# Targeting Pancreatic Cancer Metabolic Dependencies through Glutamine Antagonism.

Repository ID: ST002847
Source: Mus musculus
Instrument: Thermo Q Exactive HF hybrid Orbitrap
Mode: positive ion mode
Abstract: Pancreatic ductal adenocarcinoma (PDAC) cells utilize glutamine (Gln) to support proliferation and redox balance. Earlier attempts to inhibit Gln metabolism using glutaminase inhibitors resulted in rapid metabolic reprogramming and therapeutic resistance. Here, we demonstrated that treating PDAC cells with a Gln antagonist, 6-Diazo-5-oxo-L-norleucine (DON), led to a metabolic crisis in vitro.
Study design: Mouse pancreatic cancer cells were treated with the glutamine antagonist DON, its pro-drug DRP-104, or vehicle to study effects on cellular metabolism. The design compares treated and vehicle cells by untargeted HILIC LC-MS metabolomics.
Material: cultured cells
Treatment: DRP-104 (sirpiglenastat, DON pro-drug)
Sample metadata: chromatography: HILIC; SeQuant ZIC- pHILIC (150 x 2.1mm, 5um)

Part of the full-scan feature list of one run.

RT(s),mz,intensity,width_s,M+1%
172,214.180,2.2e5,22,-
172,172.169,1.6e5,15,-
172,502.291,1.6e5,30,-
172,224.185,1.2e5,7,-
172,204.087,1.2e5,24,-
172,341.040,1.1e5,9,-
172,121.893,9.7e4,19,-
172,151.096,9.6e4,33,-
172,326.253,9.2e4,11,-
172,217.107,8.9e4,16,-
172,370.258,8.7e4,13,-
172,116.053,8.2e4,6,-
172,279.093,8.0e4,23,-
172,219.138,7.5e4,16,-
172,199.180,7.2e4,10,-
172,235.169,5.9e4,16,-
173,498.344,2.5e5,29,-
173,506.359,1.6e5,43,-
173,200.201,1.4e5,21,-
173,91.055,1.4e5,42,-
173,175.148,1.3e5,26,-
173,174.131,8.6e4,13,-
173,187.126,7.5e4,8,-
173,119.086,6.8e4,13,-
173,755.577,6.3e4,14,-
173,111.080,5.4e4,13,-
175,163.111,2.2e5,13,-
175,520.339,2.1e5,35,41
175,279.061,1.4e5,22,-
175,109.101,1.4e5,39,-
175,551.388,1.3e5,46,-
175,139.135,1.0e5,9,-
175,584.325,6.9e4,13,-
175,225.148,5.7e4,11,-
175,700.526,5.6e4,28,-
176,118.065,1.8e5,41,-
176,321.196,1.4e5,16,-
176,508.338,1.3e5,35,-
176,213.094,9.2e4,18,-
176,791.623,9.0e4,23,-
176,173.164,8.0e4,31,-
176,107.070,7.4e4,20,-
176,193.122,6.5e4,33,-
178,440.312,1.7e5,29,34
178,128.053,1.1e5,21,-
178,465.315,9.2e4,32,-
178,548.369,9.0e4,45,-
178,204.105,8.6e4,9,-
178,211.133,8.5e4,15,-
178,177.127,8.0e4,19,-
178,714.541,5.8e4,17,-
178,93.070,5.1e4,13,-
178,487.580,4.4e4,13,-
179,383.216,2.4e5,142,-
179,454.291,2.0e5,28,-
179,317.188,1.6e5,13,-
179,181.158,9.9e4,22,-
179,211.096,7.1e4,14,-
179,258.115,7.0e4,13,-
179,123.117,6.8e4,22,-
179,199.169,6.1e4,11,-
179,195.138,5.7e4,25,-
179,507.363,5.7e4,7,-
179,771.570,4.8e4,20,-
180,434.338,2.1e5,38,32
180,121.872,1.6e5,6,-
180,104.107,1.3e5,42,-
180,301.215,1.1e5,18,-
180,161.096,1.0e5,31,-
180,97.065,5.8e4,25,-
182,77.972,1.7e5,11,-
182,163.148,1.0e5,15,-
182,556.395,1.0e5,40,-
182,213.159,8.0e4,14,-
182,706.571,7.6e4,91,-
182,545.341,5.8e4,13,-
182,357.955,5.6e4,6,-
182,841.647,5.5e4,8,-
182,810.680,5.4e4,13,-
183,323.205,1.2e5,13,-
183,510.354,1.2e5,44,-
183,468.343,1.0e5,33,-
183,180.174,7.8e4,11,-
183,121.864,7.7e4,31,-
183,212.150,6.7e4,17,-
183,169.122,5.4e4,13,-
183,89.060,4.9e4,23,-
185,198.185,2.6e5,15,-
185,469.310,2.1e5,23,-
185,121.873,1.9e5,8,-
185,319.226,1.6e5,15,-
185,337.236,1.3e5,18,-
185,77.984,1.2e5,8,-
185,388.253,1.2e5,9,-
185,694.563,6.3e4,51,-
185,452.276,5.9e4,24,-
185,734.601,5.5e4,7,-
185,742.535,4.8e4,8,-
185,432.279,4.3e4,8,-
186,121.829,1.9e5,10,-
186,219.095,1.7e5,17,-
186,454.327,1.1e5,27,-
186,441.354,8.7e4,20,-
186,172.133,8.1e4,26,-
186,778.571,6.0e4,35,-
186,428.049,5.6e4,16,-
186,257.222,5.3e4,11,-
187,230.247,1.3e5,21,-
187,343.294,7.1e4,19,-
189,117.091,1.1e5,17,-
189,194.096,7.3e4,7,-
189,202.180,5.2e4,12,-
190,384.154,2.4e5,13,-
190,179.063,1.0e5,13,-
190,174.149,1.0e5,19,-
190,190.089,8.9e4,10,-
190,327.200,7.8e4,11,-
190,267.179,7.0e4,11,-
190,121.856,6.0e4,25,-
191,344.227,2.1e5,11,-
191,121.873,1.9e5,14,-
191,77.973,1.7e5,16,-
191,77.997,1.6e5,5,-
191,77.985,1.1e5,7,-
191,335.221,5.9e4,26,-
192,121.853,2.0e5,7,-
192,155.106,7.6e4,21,-
192,230.175,6.7e4,6,-
192,139.111,4.8e4,9,-
194,212.164,2.1e5,9,-
194,121.875,2.0e5,7,-
194,77.998,1.5e5,9,-
194,245.185,8.6e4,9,-
194,121.833,8.4e4,13,-
195,283.174,2.6e5,10,-
195,300.201,2.3e5,10,-
195,233.914,2.2e5,45,-
195,77.984,1.3e5,20,-
195,179.127,9.5e4,5,-
195,664.525,5.8e4,42,-
195,342.238,4.8e4,7,-
195,80.050,4.7e4,14,-
196,132.081,2.3e5,7,-
196,98.060,2.0e5,7,-
196,77.974,1.7e5,16,-
196,438.116,1.2e5,7,-
196,257.149,9.8e4,75,-
196,185.117,9.8e4,10,-
196,78.007,8.8e4,24,-
196,149.096,8.1e4,10,-
196,372.024,7.3e4,6,-
196,326.149,7.0e4,7,-
196,180.101,5.1e4,7,-
196,204.087,5.0e4,72,-
196,487.236,4.3e4,11,-
196,77.950,4.0e4,28,-
198,121.828,2.4e5,13,-
198,239.138,2.1e5,13,-
198,77.973,2.1e5,15,-
198,275.142,1.8e5,6,-
198,198.148,1.7e5,6,-
198,225.086,1.4e5,6,-
198,256.175,1.1e5,9,-
198,394.136,1.1e5,6,-
198,231.170,1.0e5,6,-
198,181.064,9.6e4,15,-
198,85.065,9.2e4,9,-
198,77.962,8.5e4,22,-
198,117.102,8.5e4,10,-
198,187.144,8.4e4,15,-
198,165.091,8.0e4,29,-
198,274.273,7.6e4,32,-
198,170.060,7.4e4,6,-
198,121.895,7.2e4,22,-
198,109.065,6.9e4,12,-
198,125.096,6.7e4,7,-
198,209.138,5.8e4,13,-
198,153.091,5.7e4,15,-
198,123.080,5.6e4,19,-
198,199.096,4.9e4,8,-
198,487.585,4.8e4,16,-
198,212.020,4.0e4,6,-
200,192.159,2.5e5,11,-
200,77.995,1.8e5,9,-
200,213.093,1.3e5,33,-
200,342.263,1.1e5,11,-
200,121.805,8.9e4,25,-
200,267.158,7.1e4,16,-
200,465.344,5.8e4,15,-
200,295.190,4.8e4,8,-
200,163.123,4.6e4,10,-
201,705.588,1.1e5,69,-
201,186.112,7.8e4,19,-
201,303.990,6.3e4,21,-
201,520.507,6.0e4,13,-
201,217.107,4.7e4,69,-
201,93.726,3.5e4,11,-
202,402.176,1.2e5,23,-
202,121.894,6.9e4,26,-
202,419.314,6.6e4,28,-
